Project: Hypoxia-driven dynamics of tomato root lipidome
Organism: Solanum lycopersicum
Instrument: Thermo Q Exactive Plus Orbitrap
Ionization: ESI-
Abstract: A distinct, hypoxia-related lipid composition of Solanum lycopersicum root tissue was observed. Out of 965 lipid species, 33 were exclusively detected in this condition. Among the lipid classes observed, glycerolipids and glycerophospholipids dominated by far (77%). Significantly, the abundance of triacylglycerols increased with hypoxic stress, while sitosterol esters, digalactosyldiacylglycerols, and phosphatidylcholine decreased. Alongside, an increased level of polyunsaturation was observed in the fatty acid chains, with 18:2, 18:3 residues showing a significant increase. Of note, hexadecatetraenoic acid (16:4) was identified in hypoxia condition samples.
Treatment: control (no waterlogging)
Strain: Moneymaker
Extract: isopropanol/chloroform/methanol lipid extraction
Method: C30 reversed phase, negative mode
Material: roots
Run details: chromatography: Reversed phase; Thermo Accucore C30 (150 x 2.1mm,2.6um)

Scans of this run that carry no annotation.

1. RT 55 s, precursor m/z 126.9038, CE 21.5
126.8582 1
126.9037 100
126.9528 1
127.0390 1

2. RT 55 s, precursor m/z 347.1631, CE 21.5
68.9942 7
80.9637 5
92.9266 51
94.9236 77
96.9206 11
102.9553 13
104.9528 7
112.9843 100
139.0063 6
139.0752 4
141.0016 11
150.8857 8
152.8825 28
154.8796 11
160.9141 3
162.9115 5
163.0326 53
165.0284 9
170.9310 5
173.0813 7
177.0120 4
210.8419 100
212.8392 11
213.9637 5
214.8365 5
220.8705 8
234.8595 4
270.7987 12
272.7949 10
278.8295 20
279.1280 14
283.1549 8
301.1657 76
303.1206 5
311.1489 4
319.1112 7

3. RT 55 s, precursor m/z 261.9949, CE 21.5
94.9236 1
102.9554 1
104.9524 1
119.9455 1
126.0992 1
135.0442 1
149.0593 1
149.9357 1
150.0011 1
163.0325 4
187.0968 1
188.1004 2
193.9263 1
261.9947 100

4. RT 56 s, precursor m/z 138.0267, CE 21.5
94.0365 7
96.9586 100
138.0268 9

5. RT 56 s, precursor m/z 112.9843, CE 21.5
68.9943 100
69.0334 3
76.9069 3
84.9892 8
103.8826 3
111.1487 2
112.9841 12

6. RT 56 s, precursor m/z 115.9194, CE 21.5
70.8396 1
99.9244 11
115.9194 100

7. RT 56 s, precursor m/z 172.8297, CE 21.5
57.0331 6
59.0123 2
69.0330 1
71.0123 5
72.9918 1
73.0280 2
83.0124 1
85.0280 1
87.0073 1
89.0230 1
96.9586 3
99.0073 7
104.9525 11
111.0074 2
111.0804 2
112.9867 6
113.0596 1
115.0023 1
128.8802 1
129.0909 1
130.0862 1
142.9974 8
155.0703 1
172.8298 100

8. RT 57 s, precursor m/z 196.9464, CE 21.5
61.9869 2
96.9587 2
112.9843 100
125.0960 3
129.0542 3
134.0056 6
137.0236 4
139.0059 59
153.0909 12
165.0182 17

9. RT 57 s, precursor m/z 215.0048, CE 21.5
71.0122 2
94.9237 7
96.9207 4
96.9588 3
99.0438 4
111.0802 4
115.0387 6
131.0602 5
134.0060 2
135.0092 6
135.0805 4
139.0062 4
145.0496 12
151.0045 4
153.0911 15
154.9176 5
156.9146 6
171.1024 3
179.0277 100
197.0814 9
215.0083 2

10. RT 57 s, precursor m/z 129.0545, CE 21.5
57.0329 54
61.9867 65
67.0174 60
85.0281 80
114.9462 18
129.0545 100

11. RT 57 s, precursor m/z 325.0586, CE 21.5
92.9266 5
102.9554 4
104.9525 15
112.9841 3
144.9029 5
145.0284 100
162.0246 22
163.0337 9
163.0386 11
187.0393 8
188.8929 5
205.0499 3
250.8338 2
253.0805 13
265.0720 5
325.0590 74

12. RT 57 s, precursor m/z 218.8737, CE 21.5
57.0331 20
59.0123 2
71.0123 10
73.0280 6
83.0124 6
85.0280 19
88.0389 65
89.0422 4
92.9266 82
99.0073 60
101.0228 4
102.9553 6
111.0073 25
112.9866 13
129.0180 100
142.9975 5
145.0496 3
146.0811 18
147.0848 2
150.8856 3
150.9455 5
162.0249 4
163.0325 7
173.0083 30
175.0756 2
200.0999 4
